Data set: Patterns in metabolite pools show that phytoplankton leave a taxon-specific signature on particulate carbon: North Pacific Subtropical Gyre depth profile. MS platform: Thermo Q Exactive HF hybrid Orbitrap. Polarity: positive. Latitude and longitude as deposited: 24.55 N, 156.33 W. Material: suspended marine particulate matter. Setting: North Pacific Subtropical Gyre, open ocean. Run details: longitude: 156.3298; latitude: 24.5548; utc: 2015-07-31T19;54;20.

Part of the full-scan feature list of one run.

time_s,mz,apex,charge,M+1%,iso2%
2,91.055,6.9e5,-,-,-
3,297.082,2.1e6,1,7,13
4,123.079,1.6e7,-,-,-
4,124.087,1.5e7,1,6,-
4,107.061,2.7e6,-,-,-
4,161.082,2.4e6,1,8,-
4,112.051,2.3e6,-,-,-
4,120.056,7.5e5,-,-,-
4,99.056,1.5e6,1,4,-
5,111.021,1.2e6,-,-,-
6,95.050,5.2e6,1,7,-
6,118.065,4.7e6,1,8,-
6,113.964,4.4e6,-,-,-
6,111.092,2.3e6,-,-,-
6,140.082,1.4e6,1,5,-
6,125.082,1.0e6,-,-,-
6,113.071,9.1e5,-,-,-
6,122.072,8.2e5,-,-,-
6,97.077,7.9e5,-,-,-
6,210.059,7.8e5,1,11,-
6,98.072,1.2e6,-,-,-
7,128.118,6.8e5,-,-,-
10,126.103,1.7e6,-,-,-
11,136.022,7.1e5,1,8,-
11,126.103,1.9e6,-,-,-
11,128.118,7.0e5,-,-,-
13,126.103,1.8e6,-,-,-
13,100.076,1.8e6,-,-,-
13,102.092,1.6e6,-,-,-
14,126.103,1.9e6,-,-,-
14,128.118,8.2e5,-,-,-
18,228.069,3.0e6,1,10,4
18,126.103,2.1e6,-,-,-
18,230.085,8.0e5,1,8,-
18,154.990,3.0e6,-,-,-
18,128.118,8.2e5,-,-,-
19,110.020,2.7e6,-,-,-
20,163.133,6.0e6,1,8,-
20,101.071,3.2e6,1,4,-
20,182.985,2.1e6,1,5,-
20,116.071,7.9e5,1,5,-
21,98.072,1.3e6,-,-,-
21,114.067,6.9e5,-,-,-
21,131.082,3.5e6,1,5,-
21,103.087,1.1e6,-,-,-
21,129.066,1.0e6,-,-,-
21,147.077,8.4e5,-,-,-
21,142.098,7.5e5,1,7,-
23,119.082,9.0e5,-,-,-
25,127.039,1.0e6,-,-,-
25,114.092,1.5e6,-,-,-
26,171.149,1.6e6,1,8,-
26,136.062,7.0e5,-,-,-
28,117.066,7.9e5,-,-,-
35,265.016,1.3e7,1,21,24
35,242.000,7.0e6,1,22,28
35,199.496,3.0e6,2,38,-
35,200.495,1.3e6,-,-,-
35,223.989,1.3e6,-,-,-
35,327.963,1.3e6,-,-,-
35,267.994,1.2e6,2,46,-
35,328.961,1.0e6,2,56,-
35,170.047,8.3e5,-,-,-
35,339.946,6.7e5,-,-,-
35,280.976,6.7e5,-,-,-
35,211.004,8.4e6,2,36,-
35,146.030,4.6e6,1,12,17
35,259.464,4.2e6,2,53,-
35,212.003,3.1e6,-,-,-
35,190.491,1.7e6,2,35,-
35,351.454,1.4e6,-,-,-
35,273.462,1.4e6,-,-,-
35,328.463,1.2e6,-,-,-
35,156.014,1.1e6,-,-,-
35,388.432,9.7e5,-,-,-
35,387.931,9.6e5,-,-,-
35,105.004,9.2e5,-,-,-
35,388.930,8.4e5,2,80,-
35,291.486,7.9e5,-,-,-
35,247.956,6.7e5,-,-,-
36,151.035,3.5e8,1,5,15
36,128.020,6.6e7,1,3,14
36,152.036,4.5e7,1,7,5
36,110.009,3.0e7,1,3,13
36,94.547,2.2e7,-,-,-
36,192.062,2.0e7,1,7,14
36,129.020,8.1e6,1,8,-
36,111.010,3.4e6,-,-,-
36,270.972,3.4e6,-,-,-
36,143.505,3.2e6,-,-,-
36,95.546,2.9e6,-,-,-
36,260.463,2.5e6,2,42,-
36,193.063,2.2e6,-,-,-
36,130.998,1.9e6,-,-,-
36,218.993,1.6e6,-,-,-
36,351.955,1.4e6,2,72,-
36,134.499,1.3e6,-,-,-
36,138.028,1.3e6,-,-,-
36,103.051,1.2e6,-,-,-
36,311.617,1.2e6,3,71,-
36,274.460,1.1e6,-,-,-
36,278.961,1.1e6,-,-,-
36,191.489,9.0e5,-,-,-
36,352.953,8.8e5,-,-,-
36,310.951,8.6e5,-,-,-
36,273.962,8.1e5,-,-,-
36,333.430,8.0e5,-,-,-
36,198.479,7.7e5,-,-,-
36,155.514,7.7e5,-,-,-
36,111.533,7.4e5,-,-,-
36,316.943,7.1e5,-,-,-
36,239.034,6.7e5,-,-,-
36,217.470,6.6e5,-,-,-
36,123.041,4.0e8,1,4,15
36,124.042,5.2e7,1,5,5
36,100.025,3.9e7,1,2,18
36,180.073,2.0e7,2,14,-
36,167.013,1.7e7,1,5,-
36,142.506,1.2e7,-,-,-
36,125.987,9.2e6,-,-,-
36,142.052,7.7e6,1,8,-
36,169.046,7.3e6,-,-,-
36,151.511,7.2e6,2,21,-
36,101.026,5.4e6,-,-,-
36,177.016,2.5e6,-,-,-
36,317.467,2.0e6,-,-,-
36,152.510,2.0e6,-,-,-
36,203.998,1.8e6,-,-,-
36,235.494,1.7e6,-,-,-
36,114.559,1.6e6,-,-,-
36,323.092,1.5e6,-,-,-
36,101.054,1.5e6,-,-,-
36,140.003,1.5e6,-,-,-
36,295.462,1.4e6,2,43,-
36,267.453,1.1e6,-,-,-
36,246.022,1.1e6,-,-,-
36,171.044,1.0e6,-,-,-
36,408.920,1.0e6,1,34,38
36,197.992,9.1e5,-,-,-
36,102.528,9.1e5,-,-,-
36,481.396,9.1e5,2,48,-
36,304.468,8.5e5,-,-,-
36,281.451,7.4e5,-,-,-
36,114.498,7.3e5,-,-,-
36,340.945,7.3e5,-,-,-
36,293.962,7.1e5,-,-,-
36,293.303,6.8e5,-,-,-
36,164.067,8.1e7,1,5,15
36,141.051,6.5e7,1,4,16
36,163.019,2.7e7,2,22,-
36,139.018,1.6e7,1,3,-
36,165.068,1.0e7,1,7,8
36,171.008,7.6e6,-,-,-
36,118.035,7.4e6,1,16,20
36,262.050,6.0e6,-,-,-
36,168.565,4.7e6,-,-,-
36,143.997,3.5e6,-,-,-
36,221.008,3.4e6,1,15,11
36,288.983,3.3e6,1,24,26
36,316.978,3.0e6,1,24,33
36,183.532,3.0e6,-,-,-
36,181.072,2.8e6,2,20,-
36,111.040,2.7e6,-,-,-
36,172.024,2.1e6,-,-,-
36,245.990,1.7e6,-,-,-
36,116.002,1.7e6,-,-,-
36,305.959,1.6e6,-,-,-
36,377.435,1.2e6,2,68,-
36,306.957,1.1e6,2,51,-
36,315.976,1.1e6,2,42,-
36,291.961,1.0e6,-,-,-
36,165.508,1.0e6,-,-,-
36,134.001,1.0e6,-,-,-
36,211.479,9.8e5,-,-,-
36,178.015,9.0e5,-,-,-
36,243.501,9.0e5,-,-,-
36,176.554,8.9e5,-,-,-
36,311.999,8.7e5,-,-,-
36,258.497,8.6e5,-,-,-
36,184.531,8.6e5,-,-,-
36,134.082,8.3e5,-,-,-
36,483.375,7.3e5,2,95,-
36,173.023,7.2e5,-,-,-
36,359.443,7.1e5,-,-,-
36,299.475,7.0e5,-,-,-
36,231.993,6.9e5,-,-,-
36,299.443,6.7e5,-,-,-
36,319.464,6.7e5,-,-,-
37,94.046,1.6e8,1,2,-
37,154.014,7.7e7,2,23,-
37,102.034,6.1e7,-,-,-
37,174.527,4.6e7,2,25,-
37,95.044,3.1e7,-,-,-
37,94.546,2.4e7,-,-,-
37,155.012,2.2e7,2,10,-
37,97.992,2.0e7,-,-,-
37,202.997,1.9e7,1,3,14
37,94.547,1.6e7,-,-,-
37,175.526,1.4e7,-,-,-
37,90.527,9.4e6,-,-,-
